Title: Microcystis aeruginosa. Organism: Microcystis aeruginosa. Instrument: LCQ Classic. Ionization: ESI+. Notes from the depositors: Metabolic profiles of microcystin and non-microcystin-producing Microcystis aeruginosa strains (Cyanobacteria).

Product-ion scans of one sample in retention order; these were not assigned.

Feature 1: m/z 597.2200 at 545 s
top (>70%): 580.180 | mid (10-30%): 336.048,453.270,470.262,562.430,579.351 | low (<10%): 209.918,243.839,337.148,353.801,441.042,452.413

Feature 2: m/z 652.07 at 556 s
top (>70%): 634.994 | mid (10-30%): 508.361,546.884 | low (<10%): 352.688,412.652,440.665,556.241,590.756,599.367

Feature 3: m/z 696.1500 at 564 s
top (>70%): 679.097 | mid (10-30%): 352.959,544.643 | low (<10%): 194.821,265.007,370.993,581.357,678.468

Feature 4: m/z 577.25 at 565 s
top (>70%): 477.981 | high (30-70%): 507.956 | mid (10-30%): 478.838,509.166,533.022 | low (<10%): 286.851,358.903,389.071,408.951,416.173,434.760,495.197,500.083,504.466,517.673,519.349,534.239,559.957

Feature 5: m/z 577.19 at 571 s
top (>70%): 478.012,508.146 | mid (10-30%): 305.694,358.765,376.992,478.942,509.173,533.065 | low (<10%): 392.101,461.031,494.154,533.965,549.781,558.942

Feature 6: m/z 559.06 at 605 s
top (>70%): 488.030 | high (30-70%): 476.089 | mid (10-30%): 489.002 | low (<10%): 477.028

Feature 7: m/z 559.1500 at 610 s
top (>70%): 488.036 | mid (10-30%): 475.999,489.027 | low (<10%): 477.089

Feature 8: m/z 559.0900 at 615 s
top (>70%): 488.056 | high (30-70%): 459.987,476.034 | mid (10-30%): 416.108,489.294,490.445 | low (<10%): 405.056,406.282,417.036,461.247,474.991,517.406,532.263,540.017

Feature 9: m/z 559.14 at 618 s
top (>70%): 459.945 | high (30-70%): 416.013 | mid (10-30%): 460.991,488.133,490.117 | low (<10%): 330.812,387.986,390.941,416.911,444.754,476.048,489.338,491.094,521.919

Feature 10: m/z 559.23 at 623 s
top (>70%): 459.963 | high (30-70%): 488.047,490.364 | mid (10-30%): 387.806,406.136,415.871,489.179,491.135 | low (<10%): 348.055,364.795,443.986,461.079,476.227,477.022

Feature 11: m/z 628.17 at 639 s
top (>70%): 480.844,544.949 | high (30-70%): 436.985,479.862 | mid (10-30%): 436.037,438.040,481.920,543.978 | low (<10%): 392.907,393.920,546.043,571.135,598.695

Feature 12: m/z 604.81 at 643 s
top (>70%): 540.061 | high (30-70%): 541.037 | mid (10-30%): 539.065 | low (<10%): 420.933,512.003,522.016,538.095,585.924,586.957

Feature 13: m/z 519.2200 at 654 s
top (>70%): 408.031,501.071 | high (30-70%): 475.973 | mid (10-30%): 295.001,364.989,391.053,434.011,435.992,448.025,475.046,491.004 | low (<10%): 250.905,382.099,416.047,445.054,474.147,485.095,502.048

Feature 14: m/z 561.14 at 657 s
top (>70%): 488.996 | high (30-70%): 445.047,476.988,489.960 | mid (10-30%): 446.003,475.880,478.024,488.121 | low (<10%): 406.077,431.345,444.107,479.115,490.927,533.068,543.156

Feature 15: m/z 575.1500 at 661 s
top (>70%): 461.906 | high (30-70%): 418.018 | mid (10-30%): 462.929,491.985 | low (<10%): 374.957,379.023,419.032,492.997

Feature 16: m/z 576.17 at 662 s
top (>70%): 461.949 | high (30-70%): 417.988 | mid (10-30%): 463.004,463.901,491.991 | low (<10%): 378.936,419.037,419.942,492.968,494.036

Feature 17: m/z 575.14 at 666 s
top (>70%): 461.915 | high (30-70%): 418.000 | mid (10-30%): 462.915,492.003 | low (<10%): 378.911,380.035

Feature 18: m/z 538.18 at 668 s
top (>70%): 519.051 | mid (10-30%): 466.039,509.097,519.982 | low (<10%): 308.940,336.894,364.846,381.878,435.982,437.134,447.994,465.163,474.991,491.030,492.245,501.111,501.891,521.082

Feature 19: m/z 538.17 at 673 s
top (>70%): 519.061 | high (30-70%): 520.087 | mid (10-30%): 475.097,500.962 | low (<10%): 308.820,336.998,419.944,436.104,436.944,447.972,464.967,466.003,476.150,491.098,508.186,509.132,509.874,518.309

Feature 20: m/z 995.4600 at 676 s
top (>70%): 599.106,967.333,977.285 | high (30-70%): 553.161,865.419,866.296,978.339 | mid (10-30%): 552.236,570.294,571.280,582.095,710.244,783.271,861.245,923.360,946.251,950.230,951.217

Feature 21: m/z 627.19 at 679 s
top (>70%): 583.052,609.046 | high (30-70%): 568.006,599.070 | mid (10-30%): 479.893,554.969,581.142,584.128,610.141 | low (<10%): 407.013,435.858,513.989,520.244,536.082,543.894,564.939,568.981,599.808

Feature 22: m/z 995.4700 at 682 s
top (>70%): 524.998,967.310 | high (30-70%): 452.935,461.372,469.518,539.144,552.946,571.441,599.084,710.200,949.703,977.325 | mid (10-30%): 375.259,450.948,843.968,950.973,963.129,978.226

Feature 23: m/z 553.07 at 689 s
top (>70%): 525.003,535.017 | high (30-70%): 423.968 | mid (10-30%): 481.025,507.049 | low (<10%): 452.149,480.203,508.081,508.948

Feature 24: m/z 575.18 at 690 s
top (>70%): 531.115 | high (30-70%): 461.931,557.125 | mid (10-30%): 417.976,516.129,517.266,532.151,547.086,558.090 | low (<10%): 417.208,462.882,472.206,487.867,492.028,493.082,496.921,515.505,529.219

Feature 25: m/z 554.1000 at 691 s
top (>70%): 525.082 | high (30-70%): 535.082,536.036 | mid (10-30%): 424.102,482.038,507.003,525.910 | low (<10%): 202.045,404.184,417.701,426.086,452.131,479.886,480.938,507.938,510.063,518.548,526.728

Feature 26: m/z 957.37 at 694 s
top (>70%): 939.280 | mid (10-30%): 726.357,744.344 | low (<10%): 708.430,745.343,940.316

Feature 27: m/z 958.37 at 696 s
top (>70%): 939.342 | mid (10-30%): 726.387,744.320,940.298 | low (<10%): 727.426,745.291

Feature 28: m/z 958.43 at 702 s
top (>70%): 939.329 | high (30-70%): 940.305 | mid (10-30%): 744.223 | low (<10%): 709.157,726.285,727.264,745.234,941.253

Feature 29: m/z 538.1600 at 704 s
top (>70%): 519.028 | mid (10-30%): 407.905,520.022 | low (<10%): 224.051,364.897,382.919,408.972,409.754,435.873,465.071,466.036,479.492,490.932,491.891,493.091,508.914,510.057

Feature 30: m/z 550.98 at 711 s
top (>70%): 522.988,532.998 | mid (10-30%): 421.880,437.873 | low (<10%): 435.761,436.669,467.993,488.488,490.476,494.351,504.910,505.828,515.208,532.164

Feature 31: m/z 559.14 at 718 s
top (>70%): 487.904 | high (30-70%): 475.871,489.124 | mid (10-30%): 443.981,444.941,495.831,515.070,540.091,541.273,542.106 | low (<10%): 404.467,460.128,466.064,477.206,486.694,513.091,516.357,530.588

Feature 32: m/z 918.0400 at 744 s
top (>70%): 715.201,732.964,800.834 | high (30-70%): 369.962,485.579,525.055,691.635,819.131 | mid (10-30%): 411.975,427.880,466.923,526.644,528.785,532.870,538.710,546.891,737.295,854.037

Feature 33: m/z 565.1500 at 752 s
top (>70%): 519.018 | high (30-70%): 454.114,537.006 | mid (10-30%): 493.990,546.976 | low (<10%): 322.301,382.954,391.194,407.998,477.055,479.004,485.461,496.727,501.081,519.993,528.813,530.936,547.980

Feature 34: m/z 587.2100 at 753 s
top (>70%): 472.060,515.887 | high (30-70%): 539.041,543.118 | mid (10-30%): 427.818,475.741,569.049 | low (<10%): 556.246

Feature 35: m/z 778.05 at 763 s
top (>70%): 410.927 | mid (10-30%): 310.963,676.997 | low (<10%): 411.958,678.010

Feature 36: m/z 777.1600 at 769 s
top (>70%): 410.815 | mid (10-30%): 311.120,668.917,758.853 | low (<10%): 422.723,567.861,576.955,586.089,660.024,730.905

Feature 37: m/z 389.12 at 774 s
top (>70%): 332.887 | mid (10-30%): 288.963,290.208,370.931 | low (<10%): 271.037,331.780,334.227,342.990,361.198

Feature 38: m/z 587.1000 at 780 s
top (>70%): 539.035 | high (30-70%): 475.992,569.026 | mid (10-30%): 419.975,542.921,558.959 | low (<10%): 375.921,395.979,467.915,483.978,495.037,502.007,503.870,516.062,521.149,522.009,540.923,541.912

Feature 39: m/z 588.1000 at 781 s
top (>70%): 539.126,569.042 | high (30-70%): 476.138,540.104,570.057 | mid (10-30%): 420.051,477.140,522.106,543.050,559.017 | low (<10%): 376.098,421.107,468.052,502.053,521.188,541.960,544.098,560.013

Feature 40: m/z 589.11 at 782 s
top (>70%): 541.040,571.011 | high (30-70%): 478.016,539.149 | mid (10-30%): 422.003,540.087,544.949,560.990 | low (<10%): 375.921,377.928,469.946,477.028,486.062,503.944,523.026,523.899,543.935,570.081

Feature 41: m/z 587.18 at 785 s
top (>70%): 539.046 | high (30-70%): 568.990 | mid (10-30%): 419.928,475.980,558.959 | low (<10%): 373.960,375.898,467.944,484.049,495.030,501.959,503.845,516.113,521.069,521.938,540.951,541.915,542.878

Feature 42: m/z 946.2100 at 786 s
top (>70%): 715.162,732.963 | high (30-70%): 369.918,528.985,556.873,719.901,828.998,847.049 | mid (10-30%): 413.872,459.889,486.824,650.006,668.005,692.069,927.798 | low (<10%): 439.725,533.008,738.094

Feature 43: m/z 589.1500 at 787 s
top (>70%): 541.017,571.023 | high (30-70%): 477.943,560.955 | mid (10-30%): 421.889,539.058,544.964 | low (<10%): 375.872,377.831,441.847,476.965,495.001,503.929,522.061,523.089,524.105,540.144,543.938

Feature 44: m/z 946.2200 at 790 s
top (>70%): 715.109,733.029 | high (30-70%): 369.888,486.864,719.991,829.000 | mid (10-30%): 459.877,528.972,556.691,649.975,846.962,928.079 | low (<10%): 356.844,441.651,533.066,567.072,692.054,737.847

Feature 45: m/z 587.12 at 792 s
top (>70%): 539.019 | high (30-70%): 569.012 | mid (10-30%): 419.937,475.922,558.863 | low (<10%): 375.904,467.737,501.893,504.939,513.470,516.039,521.287,521.984,541.310,542.111,542.955

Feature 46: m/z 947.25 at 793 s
top (>70%): 733.024 | high (30-70%): 370.077,459.774,486.914,487.980,528.873,556.868,715.264,719.953,734.119,828.945,829.912,927.953 | mid (10-30%): 414.054,716.272,821.487,846.980,847.993

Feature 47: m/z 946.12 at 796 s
top (>70%): 486.780 | high (30-70%): 369.751,431.840,468.950,714.883,733.199,776.519,829.193,927.186,928.116 | mid (10-30%): 357.005,557.050,667.509,728.128,741.843,811.058,909.688,910.396

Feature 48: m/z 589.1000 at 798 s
top (>70%): 560.972 | high (30-70%): 442.072,540.957,571.031 | mid (10-30%): 477.355,485.977,538.968,543.769,544.778 | low (<10%): 377.007,378.085,441.332,469.688,504.060,522.318,523.384,554.724,573.525

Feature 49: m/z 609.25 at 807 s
top (>70%): 581.023 | high (30-70%): 581.976 | mid (10-30%): 523.952,549.994,551.051 | low (<10%): 349.208,376.888,423.330,489.921,506.035,520.857,542.913,549.366,552.947,561.094,564.806,565.769,590.613

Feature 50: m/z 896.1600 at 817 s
top (>70%): 370.059,683.076 | high (30-70%): 486.734,529.215,556.659,665.035,797.236 | mid (10-30%): 446.974,477.321,642.146,670.119,749.446,877.798 | low (<10%): 293.836,510.907,570.037,778.998,852.763

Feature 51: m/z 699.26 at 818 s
top (>70%): 537.226 | low (<10%): 504.817,538.066,539.595,556.054,614.984

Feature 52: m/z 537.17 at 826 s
top (>70%): 509.085 | high (30-70%): 423.997 | mid (10-30%): 451.920,492.025,503.973,509.982,519.045,520.138 | low (<10%): 310.871,353.321,366.919,411.109,422.101,475.100,476.379,493.171,502.454,521.071

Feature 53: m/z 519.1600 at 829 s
top (>70%): 491.056 | high (30-70%): 336.871,404.941,434.033,435.997,447.857,500.988 | mid (10-30%): 222.870,364.886,407.957,473.042,474.056,475.146,501.969 | low (<10%): 197.852,462.001,476.061,489.048

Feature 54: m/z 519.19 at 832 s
top (>70%): 491.043 | high (30-70%): 336.870,404.990,434.039,435.969,501.062 | mid (10-30%): 222.991,308.678,364.881,408.082,447.941,473.995,475.031 | low (<10%): 250.747,430.038,462.033,492.157,502.007

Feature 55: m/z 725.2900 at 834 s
top (>70%): 568.074,612.015 | high (30-70%): 594.075,707.123 | mid (10-30%): 550.072,613.019 | low (<10%): 362.857,406.844,491.992,517.890,519.980,525.006,569.135,586.023,611.387,708.132

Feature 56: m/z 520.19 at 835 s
top (>70%): 491.010 | high (30-70%): 404.917,433.993,435.913,501.103 | mid (10-30%): 222.914,337.891,364.808,447.872 | low (<10%): 336.892,406.115,407.945,435.206,461.743,463.107,475.225,488.839,501.907

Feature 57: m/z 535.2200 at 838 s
top (>70%): 517.087 | high (30-70%): 449.982 | mid (10-30%): 424.013,518.068 | low (<10%): 224.990,268.984,390.019,406.089,422.022,432.024,450.978,461.094,464.089,490.066,491.046,501.045,507.088

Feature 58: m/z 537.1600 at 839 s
top (>70%): 518.137 | high (30-70%): 519.145 | mid (10-30%): 425.033,450.960,452.016,492.017 | low (<10%): 268.919,270.008,424.055,426.058,434.015,450.014,462.078,491.103,493.069,502.069,508.065,509.070

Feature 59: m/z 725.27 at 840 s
top (>70%): 568.095,611.981 | high (30-70%): 612.938,707.154 | mid (10-30%): 550.120,567.493,569.041,594.055,666.256,708.146 | low (<10%): 379.138,404.787,441.698,490.027,492.074,517.768,520.094,608.898

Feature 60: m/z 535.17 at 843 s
top (>70%): 517.084 | mid (10-30%): 424.059,449.990 | low (<10%): 224.996,268.967,390.018,406.021,422.026,432.046,461.132,463.998,489.124,490.193,491.078,501.120,507.074,518.069

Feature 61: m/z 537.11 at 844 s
top (>70%): 518.129 | high (30-70%): 519.108 | mid (10-30%): 425.042,451.000,451.975 | low (<10%): 268.980,269.927,406.943,424.006,426.019,433.070,450.007,462.098,491.100,492.087,502.050,508.041,509.068

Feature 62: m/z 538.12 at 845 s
top (>70%): 519.119 | mid (10-30%): 426.042,451.960,520.150 | low (<10%): 268.912,270.977,408.030,425.000,434.002,452.984,463.104,465.966,492.068,493.025,500.999,503.066,508.975,509.934

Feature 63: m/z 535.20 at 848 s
top (>70%): 517.084 | high (30-70%): 449.961 | mid (10-30%): 424.019,518.146 | low (<10%): 225.043,268.925,406.076,422.010,432.048,450.995,461.108,464.102,489.351,490.107,491.058,501.140,507.077,508.036

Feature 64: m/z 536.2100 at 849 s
top (>70%): 517.092 | high (30-70%): 449.986 | mid (10-30%): 424.033,518.114 | low (<10%): 224.964,268.949,406.058,422.035,425.058,431.994,451.003,461.088,462.153,490.060,491.019,501.141,507.056,519.141

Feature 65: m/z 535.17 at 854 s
top (>70%): 517.084 | mid (10-30%): 423.951,449.923,507.024,518.092 | low (<10%): 224.942,268.941,377.862,406.070,422.007,431.947,445.898,450.911,461.045,489.945,490.974,500.941,507.954

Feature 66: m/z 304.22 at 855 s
top (>70%): 212.074 | mid (10-30%): 91.120

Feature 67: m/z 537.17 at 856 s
top (>70%): 518.097 | high (30-70%): 451.021,519.071 | mid (10-30%): 425.174,508.062,509.015 | low (<10%): 270.849,356.047,406.984,423.914,434.073,451.983,453.103,462.227,464.298,490.937,491.890,492.827

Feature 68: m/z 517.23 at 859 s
top (>70%): 222.907 | high (30-70%): 197.895,250.767,405.928,433.856,488.989,498.987 | mid (10-30%): 196.978,362.913,431.963,445.945,472.894 | low (<10%): 223.972,307.837,332.897,350.994,388.812,404.951

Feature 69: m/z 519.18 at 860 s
top (>70%): 408.002,501.081 | high (30-70%): 222.961,223.937,250.842,407.008,433.965,435.980,474.031,474.981,475.975,490.004,490.989,500.037 | mid (10-30%): 197.925,198.961,251.841,434.925

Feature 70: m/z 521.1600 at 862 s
top (>70%): 408.939,502.122 | high (30-70%): 476.897,503.036 | mid (10-30%): 224.796,366.017,392.204,407.899,409.956,435.161,436.985,475.887,478.045,491.919 | low (<10%): 250.779,251.730,366.844,449.084

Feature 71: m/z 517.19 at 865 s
top (>70%): 222.897 | high (30-70%): 197.909,250.746,405.996,433.890,488.968,499.014 | mid (10-30%): 196.996,362.844,432.005,472.888 | low (<10%): 223.937,276.936,350.859,388.913,405.027,445.993,499.943

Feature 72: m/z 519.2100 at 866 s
top (>70%): 407.991 | high (30-70%): 223.910,407.218,474.983,475.901,490.023,491.020,500.068,501.025,501.978 | mid (10-30%): 197.845,222.783,364.919,390.152,432.846,433.904,436.064,491.922

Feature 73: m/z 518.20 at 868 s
top (>70%): 222.895 | high (30-70%): 197.889,250.802,406.047,433.894,499.008 | mid (10-30%): 223.888,351.030,407.024,407.983,431.934,472.830,488.991,499.897,500.803 | low (<10%): 351.878,447.010,473.950

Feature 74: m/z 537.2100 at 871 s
top (>70%): 509.125,519.111 | high (30-70%): 451.994,518.178 | mid (10-30%): 266.901,423.980,451.042,491.019,492.114,517.549 | low (<10%): 266.031,355.825,375.135,432.970,449.992,464.077,508.066,520.256
